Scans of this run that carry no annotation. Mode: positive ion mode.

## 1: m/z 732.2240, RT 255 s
n	ProductMz	INTENSITY (%)
1	87.047	22
2	89.063	81
3	102.071	23
4	124.085	29
5	133.090	100
6	146.098	23
7	155.105	22
8	177.118	74
9	199.132	25
10	221.146	38

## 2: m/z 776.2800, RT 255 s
n	ProductMz	INTENSITY (%)
1	87.050	21
2	89.066	77
3	124.090	25
4	133.095	100
5	155.110	23
6	177.124	73
7	199.139	28
8	221.154	47
9	243.169	25
10	265.184	25

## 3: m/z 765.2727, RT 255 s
n	ProductMz	INTENSITY (%)
1	87.050	22
2	89.066	84
3	124.089	29
4	133.095	100
5	155.110	21
6	177.124	67
7	199.139	24
8	221.154	41
9	243.168	22
10	265.184	21

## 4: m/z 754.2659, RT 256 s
n	ProductMz	INTENSITY (%)
1	87.050	21
2	89.066	82
3	102.075	21
4	124.089	24
5	133.095	100
6	177.124	68
7	199.139	23
8	221.154	38
9	243.169	22
10	265.184	21

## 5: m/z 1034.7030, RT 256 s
n	ProductMz	INTENSITY (%)
1	87.050	22
2	89.066	77
3	102.075	11
4	124.090	18
5	133.095	100
6	146.104	12
7	177.124	48
8	221.154	20
9	265.184	14
10	1034.701	16

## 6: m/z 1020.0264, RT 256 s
n	ProductMz	INTENSITY (%)
1	87.050	24
2	89.066	82
3	117.099	12
4	124.090	20
5	133.095	100
6	146.104	12
7	177.124	47
8	221.154	22
9	265.183	13
10	1020.029	12

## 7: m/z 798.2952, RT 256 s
n	ProductMz	INTENSITY (%)
1	87.050	23
2	89.066	81
3	102.075	22
4	124.089	25
5	133.095	100
6	177.125	61
7	199.140	20
8	221.154	36
9	243.169	21
10	265.184	21

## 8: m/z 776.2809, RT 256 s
n	ProductMz	INTENSITY (%)
1	89.066	79
2	102.075	20
3	124.089	26
4	133.095	100
5	146.104	20
6	155.110	20
7	177.124	68
8	199.140	26
9	221.154	41
10	243.169	24

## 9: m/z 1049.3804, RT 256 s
n	ProductMz	INTENSITY (%)
1	87.050	20
2	89.066	71
3	117.099	11
4	124.090	15
5	133.095	100
6	146.104	13
7	177.124	46
8	221.153	18
9	265.184	12
10	1049.379	18

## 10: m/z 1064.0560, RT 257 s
n	ProductMz	INTENSITY (%)
1	87.050	26
2	89.066	84
3	102.075	10
4	124.090	18
5	133.095	100
6	146.105	13
7	177.124	47
8	221.154	15
9	265.184	10
10	1064.060	14

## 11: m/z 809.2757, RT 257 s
n	ProductMz	INTENSITY (%)
1	87.047	20
2	89.063	75
3	124.085	23
4	133.091	100
5	155.105	20
6	177.119	71
7	199.133	26
8	221.147	49
9	243.161	26
10	265.175	27

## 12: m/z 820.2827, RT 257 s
n	ProductMz	INTENSITY (%)
1	87.047	24
2	89.063	86
3	102.072	19
4	124.085	26
5	133.091	100
6	177.119	65
7	199.133	21
8	221.146	38
9	243.161	23
10	265.175	23

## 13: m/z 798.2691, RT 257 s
n	ProductMz	INTENSITY (%)
1	87.047	22
2	89.063	84
3	102.072	19
4	124.085	26
5	133.091	100
6	177.118	66
7	199.132	22
8	221.147	39
9	243.161	20
10	265.174	23

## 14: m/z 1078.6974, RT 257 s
n	ProductMz	INTENSITY (%)
1	87.047	19
2	89.063	67
3	102.071	10
4	117.096	10
5	124.085	16
6	133.091	100
7	177.118	43
8	221.147	17
9	265.175	10
10	1078.697	23

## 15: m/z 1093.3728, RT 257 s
n	ProductMz	INTENSITY (%)
1	87.047	22
2	89.063	78
3	124.085	17
4	131.075	12
5	133.091	100
6	146.099	11
7	177.119	46
8	221.147	17
9	265.175	10
10	1093.376	19

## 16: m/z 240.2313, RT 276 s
n	ProductMz	INTENSITY (%)
1	95.084	8
2	121.098	7
3	123.078	6
4	183.179	12
5	189.919	8
6	194.147	5
7	217.013	6
8	240.229	100

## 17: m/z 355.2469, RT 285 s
n	ProductMz	INTENSITY (%)
1	80.054	9
2	89.056	7
3	128.070	11
4	161.057	9
5	185.028	10
6	215.177	10
7	339.070	8
8	339.183	8
9	353.213	7
10	355.247	100

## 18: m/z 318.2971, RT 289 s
n	ProductMz	INTENSITY (%)
1	95.080	6
2	113.059	12
3	137.055	6
4	137.140	8
5	146.124	6
6	163.116	7
7	206.904	6
8	256.263	19
9	300.254	7
10	318.300	100

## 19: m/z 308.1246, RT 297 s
n	ProductMz	INTENSITY (%)
1	95.082	4
2	105.073	4
3	180.023	4
4	203.142	4
5	214.054	3
6	243.140	4
7	248.234	4
8	289.173	3
9	306.166	4
10	308.127	100

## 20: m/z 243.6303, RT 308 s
n	ProductMz	INTENSITY (%)
1	83.087	20
2	123.120	27
3	174.184	51
4	184.170	78
5	197.128	22
6	204.092	22
7	214.113	20
8	222.097	19
9	232.119	100
10	241.126	39

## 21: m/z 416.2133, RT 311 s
n	ProductMz	INTENSITY (%)
1	107.087	4
2	111.043	7
3	118.086	3
4	119.085	100
5	120.089	11
6	133.066	4
7	135.081	14
8	161.124	4
9	391.153	3
10	416.219	5

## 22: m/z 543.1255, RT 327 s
n	ProductMz	INTENSITY (%)
1	80.055	7
2	89.061	8
3	133.086	13
4	155.098	4
5	168.113	5
6	199.124	5
7	423.104	5
8	482.110	7
9	541.126	100
10	543.127	29

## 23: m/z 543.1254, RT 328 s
n	ProductMz	INTENSITY (%)
1	89.059	6
2	133.088	8
3	221.138	5
4	360.174	6
5	423.109	5
6	425.102	4
7	454.098	5
8	482.114	7
9	541.129	100
10	543.124	46

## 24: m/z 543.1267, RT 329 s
n	ProductMz	INTENSITY (%)
1	89.060	5
2	102.069	4
3	133.086	4
4	166.092	4
5	177.112	8
6	424.107	4
7	452.103	4
8	482.115	3
9	541.126	100
10	543.123	40

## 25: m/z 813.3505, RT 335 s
n	ProductMz	INTENSITY (%)
1	102.070	14
2	133.085	19
3	251.180	26
4	631.313	14
5	693.305	28
6	753.319	27
7	753.382	15
8	754.329	20
9	811.371	45
10	813.354	100

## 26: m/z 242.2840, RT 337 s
n	ProductMz	INTENSITY (%)
1	84.041	4
2	97.099	7
3	141.091	7
4	242.285	100

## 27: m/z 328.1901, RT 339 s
n	ProductMz	INTENSITY (%)
1	91.052	27
2	107.085	11
3	131.047	71
4	133.062	12
5	161.059	36
6	167.127	16
7	197.085	11
8	227.101	16
9	229.127	12
10	328.193	100

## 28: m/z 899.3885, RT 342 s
n	ProductMz	INTENSITY (%)
1	133.084	24
2	177.111	18
3	277.193	30
4	337.218	30
5	397.235	25
6	398.238	14
7	839.359	18
8	896.413	18
9	897.409	43
10	899.391	100

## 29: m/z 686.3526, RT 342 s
n	ProductMz	INTENSITY (%)
1	87.046	21
2	89.060	100
3	102.066	21
4	133.086	88
5	177.115	39
6	221.134	16
7	276.107	34
8	349.180	20
9	363.195	15
10	686.354	41

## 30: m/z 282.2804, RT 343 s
n	ProductMz	INTENSITY (%)
1	79.055	10
2	109.049	13
3	128.064	8
4	135.116	10
5	141.122	9
6	153.163	8
7	247.130	8
8	247.241	8
9	252.058	12
10	282.281	100

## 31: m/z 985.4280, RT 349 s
n	ProductMz	INTENSITY (%)
1	133.086	12
2	159.115	11
3	363.227	17
4	685.335	13
5	905.431	12
6	925.404	20
7	926.423	18
8	982.479	16
9	983.442	21
10	985.432	100

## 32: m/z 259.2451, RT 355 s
n	ProductMz	INTENSITY (%)
1	86.103	2
2	90.054	3
3	212.235	12
4	230.188	2
5	230.247	100
6	231.250	14
7	240.232	47
8	241.235	8
9	259.246	20

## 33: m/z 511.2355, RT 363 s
n	ProductMz	INTENSITY (%)
1	378.180	4
2	379.189	8
3	393.204	6
4	407.218	4
5	437.197	5
6	449.249	3
7	452.216	17
8	453.226	8
9	509.328	5
10	511.232	100

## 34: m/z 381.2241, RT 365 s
n	ProductMz	INTENSITY (%)
1	137.135	6
2	150.136	7
3	162.106	7
4	171.017	6
5	185.026	11
6	264.269	48
7	321.199	19
8	359.223	23
9	360.221	7
10	381.226	100

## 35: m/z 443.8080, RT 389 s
n	ProductMz	INTENSITY (%)
1	89.059	64
2	121.063	17
3	133.085	42
4	165.092	100
5	166.088	26
6	168.107	18
7	177.112	43
8	188.103	21
9	210.113	33
10	340.706	20

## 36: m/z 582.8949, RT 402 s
n	ProductMz	INTENSITY (%)
1	89.059	20
2	133.085	38
3	177.113	12
4	221.135	9
5	461.279	17
6	521.307	21
7	572.417	8
8	580.415	15
9	581.330	100
10	582.892	19

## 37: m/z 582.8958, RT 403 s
n	ProductMz	INTENSITY (%)
1	87.043	8
2	89.060	20
3	90.064	6
4	133.084	12
5	177.111	13
6	221.139	8
7	461.287	26
8	521.306	30
9	522.316	7
10	581.329	100

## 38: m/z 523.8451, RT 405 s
n	ProductMz	INTENSITY (%)
1	89.060	94
2	103.037	100
3	133.083	64
4	142.025	89
5	177.109	69
6	421.741	54
7	509.400	69
8	515.340	68
9	521.346	81
10	523.851	67

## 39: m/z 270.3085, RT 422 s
n	ProductMz	INTENSITY (%)
1	85.103	70
2	90.064	75
3	116.072	100
4	132.976	45
5	227.171	48
6	268.289	60

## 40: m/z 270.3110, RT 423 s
n	ProductMz	INTENSITY (%)
1	83.083	94
2	85.101	88
3	102.091	81
4	109.100	63
5	126.076	100
6	167.138	84
7	219.218	91
8	237.154	84

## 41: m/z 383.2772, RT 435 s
n	ProductMz	INTENSITY (%)
1	81.068	8
2	161.095	9
3	163.073	10
4	175.153	11
5	179.179	9
6	203.102	8
7	216.186	11
8	291.213	8
9	321.220	12
10	383.274	100

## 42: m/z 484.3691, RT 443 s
n	ProductMz	INTENSITY (%)
1	89.060	100
2	133.085	48
3	173.078	15
4	210.116	37
5	370.737	18
6	373.215	24
7	475.860	19
8	481.311	60
9	481.810	59
10	482.313	18

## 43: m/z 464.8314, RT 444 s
n	ProductMz	INTENSITY (%)
1	89.059	98
2	133.085	100
3	166.089	29
4	177.113	57
5	199.124	23
6	232.133	32
7	283.266	23
8	351.203	65
9	456.328	38
10	457.328	23

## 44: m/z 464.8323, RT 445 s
n	ProductMz	INTENSITY (%)
1	89.058	59
2	133.088	49
3	155.100	45
4	165.087	60
5	166.097	44
6	210.116	51
7	351.201	42
8	351.704	35
9	427.358	100
10	456.315	40

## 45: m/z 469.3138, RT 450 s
n	ProductMz	INTENSITY (%)
1	142.117	6
2	181.101	5
3	239.146	5
4	309.277	9
5	421.373	6
6	449.394	6
7	463.818	6
8	466.532	14
9	467.305	6
10	469.318	100

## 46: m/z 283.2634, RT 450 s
n	ProductMz	INTENSITY (%)
1	85.095	7
2	101.059	6
3	123.118	5
4	242.233	6
5	260.882	5
6	264.872	6
7	268.006	9
8	281.257	8
9	283.265	100

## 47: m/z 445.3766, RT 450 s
n	ProductMz	INTENSITY (%)
1	83.084	10
2	147.078	10
3	163.118	11
4	165.090	89
5	191.103	12
6	205.121	17
7	231.136	14
8	283.261	54
9	427.356	100
10	428.358	22

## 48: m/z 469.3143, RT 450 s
n	ProductMz	INTENSITY (%)
1	117.096	4
2	147.126	5
3	170.203	4
4	188.069	4
5	303.812	6
6	466.328	5
7	466.401	5
8	466.533	10
9	467.321	5
10	469.312	100

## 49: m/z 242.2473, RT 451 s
n	ProductMz	INTENSITY (%)
1	85.103	24
2	242.247	100

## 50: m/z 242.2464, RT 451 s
n	ProductMz	INTENSITY (%)
1	84.082	9
2	99.120	10
3	112.118	8
4	242.245	100

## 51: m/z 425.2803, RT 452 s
n	ProductMz	INTENSITY (%)
1	124.080	12
2	149.137	12
3	165.088	100
4	166.094	14
5	177.097	14
6	203.112	16
7	205.120	20
8	217.119	19
9	275.280	13
10	408.469	15

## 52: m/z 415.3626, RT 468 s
n	ProductMz	INTENSITY (%)
1	123.079	11
2	139.152	11
3	148.042	8
4	151.074	100
5	152.082	14
6	177.088	12
7	191.106	34
8	199.148	8
9	217.155	9
10	309.279	69

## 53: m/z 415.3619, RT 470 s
n	ProductMz	INTENSITY (%)
1	109.101	9
2	123.087	4
3	151.074	100
4	190.929	4
5	191.104	21
6	205.121	9
7	309.274	9
8	389.773	4
9	413.340	4
10	415.357	11

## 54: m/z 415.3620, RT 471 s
n	ProductMz	INTENSITY (%)
1	149.135	14
2	151.074	100
3	165.100	8
4	173.095	11
5	173.135	12
6	191.107	22
7	235.250	8
8	309.293	8
9	313.323	8
10	413.342	9

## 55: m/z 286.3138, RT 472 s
n	ProductMz	INTENSITY (%)
1	85.101	47
2	93.065	27
3	121.061	41
4	152.075	36
5	200.166	26
6	217.987	25
7	226.146	29
8	248.251	38
9	278.758	27
10	284.295	100

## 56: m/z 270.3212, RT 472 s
n	ProductMz	INTENSITY (%)
1	83.085	100
2	201.182	92
3	230.110	68

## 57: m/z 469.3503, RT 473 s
n	ProductMz	INTENSITY (%)
1	206.102	4
2	244.158	3
3	290.298	3
4	299.293	4
5	406.821	4
6	466.528	7
7	466.565	4
8	467.303	3
9	467.539	7
10	469.349	100

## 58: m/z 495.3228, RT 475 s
n	ProductMz	INTENSITY (%)
1	80.054	7
2	89.060	20
3	133.087	11
4	177.111	16
5	210.117	7
6	267.265	6
7	311.293	84
8	312.298	21
9	493.351	7
10	495.322	100

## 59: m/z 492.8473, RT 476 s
n	ProductMz	INTENSITY (%)
1	89.059	7
2	133.086	22
3	177.108	15
4	233.228	11
5	279.210	7
6	283.262	8
7	297.282	8
8	311.293	100
9	312.293	26
10	313.293	8

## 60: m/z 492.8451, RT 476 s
n	ProductMz	INTENSITY (%)
1	83.086	13
2	89.058	19
3	133.082	27
4	177.109	14
5	297.279	27
6	311.291	100
7	312.295	22
8	333.189	17
9	378.222	12
10	439.337	12

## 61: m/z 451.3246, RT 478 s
n	ProductMz	INTENSITY (%)
1	85.098	7
2	98.982	12
3	133.084	16
4	183.172	13
5	198.010	8
6	271.147	7
7	311.291	100
8	312.302	18
9	433.410	7
10	449.280	9

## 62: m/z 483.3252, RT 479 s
n	ProductMz	INTENSITY (%)
1	239.148	14
2	247.189	8
3	250.198	8
4	311.307	18
5	312.303	9
6	347.117	8
7	375.186	9
8	464.405	10
9	476.347	10
10	483.330	100

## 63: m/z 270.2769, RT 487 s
n	ProductMz	INTENSITY (%)
1	95.086	2
2	123.023	3
3	270.277	100

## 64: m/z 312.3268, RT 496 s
n	ProductMz	INTENSITY (%)
1	91.053	6
2	121.070	5
3	121.103	6
4	140.963	5
5	155.110	4
6	159.118	4
7	179.783	5
8	249.144	5
9	271.259	4
10	312.328	100

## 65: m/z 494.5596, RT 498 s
n	ProductMz	INTENSITY (%)
1	97.101	8
2	98.985	8
3	99.098	6
4	146.096	6
5	173.023	7
6	357.253	9
7	433.327	6
8	473.410	7
9	483.814	5
10	494.567	100

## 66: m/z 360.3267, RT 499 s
n	ProductMz	INTENSITY (%)
1	79.050	8
2	81.071	8
3	95.084	8
4	128.106	8
5	135.082	7
6	318.323	8
7	340.165	10
8	343.297	7
9	358.651	8
10	360.326	100

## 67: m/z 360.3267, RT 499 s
n	ProductMz	INTENSITY (%)
1	81.068	7
2	95.081	6
3	135.083	9
4	135.114	5
5	151.114	8
6	159.101	8
7	177.112	5
8	200.203	7
9	207.161	6
10	360.323	100

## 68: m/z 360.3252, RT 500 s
n	ProductMz	INTENSITY (%)
1	107.084	4
2	131.086	3
3	192.133	3
4	261.250	3
5	360.325	100

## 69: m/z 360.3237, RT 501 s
n	ProductMz	INTENSITY (%)
1	81.072	6
2	83.083	6
3	96.022	7
4	133.098	5
5	138.088	5
6	220.202	7
7	265.239	5
8	358.257	6
9	358.339	8
10	360.326	100

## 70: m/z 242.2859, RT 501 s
n	ProductMz	INTENSITY (%)
1	83.060	6
2	85.100	4
3	100.121	5
4	142.154	5
5	194.045	6
6	202.117	5
7	218.992	6
8	242.283	100

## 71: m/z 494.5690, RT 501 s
n	ProductMz	INTENSITY (%)
1	97.105	5
2	112.119	5
3	152.157	5
4	317.314	5
5	342.320	5
6	362.198	7
7	433.325	9
8	441.430	6
9	492.524	7
10	494.565	100

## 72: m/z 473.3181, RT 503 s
n	ProductMz	INTENSITY (%)
1	173.033	5
2	249.067	35
3	305.130	31
4	306.133	8
5	361.192	100
6	362.193	13
7	417.256	44
8	418.254	10
9	471.331	6
10	473.320	57

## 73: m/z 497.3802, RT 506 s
n	ProductMz	INTENSITY (%)
1	98.981	8
2	242.291	5
3	267.174	6
4	479.372	5
5	494.346	6
6	494.567	80
7	495.292	20
8	495.361	5
9	495.567	63
10	497.379	100

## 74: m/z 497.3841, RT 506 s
n	ProductMz	INTENSITY (%)
1	87.042	4
2	95.085	4
3	98.985	11
4	494.363	5
5	494.567	80
6	495.300	7
7	495.370	6
8	495.429	5
9	495.566	33
10	497.381	100

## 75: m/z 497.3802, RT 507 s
n	ProductMz	INTENSITY (%)
1	98.981	6
2	153.164	5
3	155.008	10
4	257.248	5
5	375.371	5
6	494.566	100
7	495.375	6
8	495.461	5
9	495.567	46
10	497.376	77

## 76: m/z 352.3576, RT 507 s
n	ProductMz	INTENSITY (%)
1	82.063	7
2	84.079	9
3	85.093	7
4	100.076	20
5	183.954	7
6	350.178	7
7	352.361	100

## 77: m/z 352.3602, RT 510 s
n	ProductMz	INTENSITY (%)
1	82.067	8
2	85.098	6
3	100.075	19
4	148.113	6
5	239.179	6
6	292.123	6
7	312.330	6
8	317.175	7
9	350.344	23
10	352.358	100

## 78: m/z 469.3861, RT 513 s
n	ProductMz	INTENSITY (%)
1	179.084	1
2	214.178	1
3	367.277	1
4	390.717	1
5	466.357	2
6	466.533	6
7	467.273	1
8	467.328	11
9	467.535	8
10	469.388	100

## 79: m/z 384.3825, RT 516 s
n	ProductMz	INTENSITY (%)
1	135.119	10
2	160.096	9
3	285.143	9
4	303.262	12
5	338.332	15
6	368.363	8
7	382.421	10
8	382.451	11
9	382.738	10
10	384.387	100

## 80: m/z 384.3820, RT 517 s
n	ProductMz	INTENSITY (%)
1	81.062	8
2	147.127	9
3	225.223	9
4	337.353	11
5	338.347	24
6	340.349	9
7	342.364	8
8	367.368	9
9	370.309	9
10	384.387	100

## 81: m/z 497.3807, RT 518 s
n	ProductMz	INTENSITY (%)
1	87.044	7
2	99.081	4
3	160.077	8
4	190.104	4
5	191.193	5
6	489.759	4
7	494.461	5
8	494.567	100
9	495.573	57
10	497.380	50

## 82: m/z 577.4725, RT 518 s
n	ProductMz	INTENSITY (%)
1	117.088	3
2	133.085	5
3	177.117	3
4	252.273	4
5	339.325	100
6	340.329	24
7	341.316	3
8	342.331	3
9	352.253	10
10	577.466	12

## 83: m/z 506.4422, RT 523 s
n	ProductMz	INTENSITY (%)
1	81.073	3
2	262.046	3
3	333.181	4
4	339.325	100
5	340.328	26
6	341.323	5
7	489.417	12
8	490.417	4
9	491.412	3
10	503.282	6

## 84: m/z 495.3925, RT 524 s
n	ProductMz	INTENSITY (%)
1	98.983	100
2	116.997	5
3	267.173	14
4	268.170	5
5	435.362	15
6	436.368	5
7	457.297	2
8	457.342	3

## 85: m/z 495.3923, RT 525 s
n	ProductMz	INTENSITY (%)
1	98.983	100
2	116.995	11
3	203.131	2
4	267.173	14
5	268.176	4
6	435.356	20
7	436.369	8
8	457.338	5
9	493.343	2

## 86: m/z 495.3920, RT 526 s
n	ProductMz	INTENSITY (%)
1	98.983	100
2	116.995	6
3	267.172	20
4	268.169	2
5	435.360	22
6	436.364	6
7	457.344	7

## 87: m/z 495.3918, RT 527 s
n	ProductMz	INTENSITY (%)
1	87.046	2
2	98.984	100
3	116.993	5
4	267.170	15
5	435.360	27
6	436.365	5
7	457.344	6

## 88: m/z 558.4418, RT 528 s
n	ProductMz	INTENSITY (%)
1	109.104	10
2	123.088	10
3	124.086	84
4	125.090	14
5	173.120	7
6	244.174	9
7	538.527	10
8	555.422	100
9	556.274	10
10	556.428	51

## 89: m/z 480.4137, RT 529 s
n	ProductMz	INTENSITY (%)
1	98.984	100
2	114.135	6
3	116.995	12
4	183.177	6
5	224.215	6
6	264.264	6
7	267.173	8
8	268.174	7
9	311.130	6
10	438.378	5

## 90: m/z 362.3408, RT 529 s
n	ProductMz	INTENSITY (%)
1	85.101	9
2	87.046	10
3	89.057	7
4	128.061	5
5	139.078	9
6	144.043	6
7	161.134	5
8	175.011	4
9	256.236	5
10	362.338	100

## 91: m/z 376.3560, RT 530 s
n	ProductMz	INTENSITY (%)
1	140.104	7
2	164.108	12
3	251.160	5
4	292.265	5
5	318.702	5
6	320.290	6
7	331.134	6
8	348.362	5
9	374.344	6
10	376.358	100

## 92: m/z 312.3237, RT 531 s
n	ProductMz	INTENSITY (%)
1	111.116	100
2	131.051	44
3	162.948	49
4	184.180	65
5	210.064	46
6	252.267	47
7	267.190	44
8	270.274	65
9	294.313	47
10	310.318	61

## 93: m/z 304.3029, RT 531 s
n	ProductMz	INTENSITY (%)
1	79.058	25
2	80.050	100
3	109.073	18
4	113.058	14
5	217.166	17
6	228.796	15

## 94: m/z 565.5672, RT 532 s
n	ProductMz	INTENSITY (%)
1	281.298	16
2	282.279	76
3	283.277	16
4	299.304	20
5	309.325	22
6	310.310	60
7	311.314	37
8	327.341	19
9	562.329	9
10	565.570	100

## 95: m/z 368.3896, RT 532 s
n	ProductMz	INTENSITY (%)
1	89.061	7
2	117.087	5
3	141.054	6
4	160.118	5
5	205.121	7
6	282.321	5
7	310.304	15
8	365.335	6
9	366.375	77
10	368.391	100

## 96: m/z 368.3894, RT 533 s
n	ProductMz	INTENSITY (%)
1	97.101	5
2	137.136	6
3	144.140	5
4	231.198	5
5	256.268	6
6	298.307	6
7	310.321	5
8	325.368	5
9	366.374	35
10	368.392	100

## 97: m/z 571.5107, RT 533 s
n	ProductMz	INTENSITY (%)
1	146.117	34
2	219.176	38
3	262.253	27
4	272.251	26
5	280.260	47
6	298.274	41
7	552.494	100
8	553.515	47
9	568.417	21
10	571.515	82

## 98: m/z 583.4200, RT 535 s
n	ProductMz	INTENSITY (%)
1	117.092	7
2	133.081	7
3	264.268	17
4	265.269	8
5	282.276	8
6	311.287	8
7	545.496	11
8	562.521	25
9	563.525	10
10	583.418	100

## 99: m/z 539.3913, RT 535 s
n	ProductMz	INTENSITY (%)
1	200.916	18
2	282.279	100
3	283.279	17
4	299.305	17
5	404.201	14
6	500.257	14
7	536.624	17
8	537.331	19
9	537.533	37
10	539.395	93

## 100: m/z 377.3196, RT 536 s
n	ProductMz	INTENSITY (%)
1	121.102	13
2	163.151	10
3	185.132	9
4	193.123	13
5	211.149	16
6	225.169	10
7	252.189	13
8	253.199	19
9	357.286	13
10	377.323	100

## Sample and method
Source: Homo sapiens
Mass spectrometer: maXis impact HD
Extract: 90% ethanol-water
Method: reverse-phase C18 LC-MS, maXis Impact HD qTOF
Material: stool (fecal swab)
Data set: American Gut Phase 1 - Metabolomics
Accession: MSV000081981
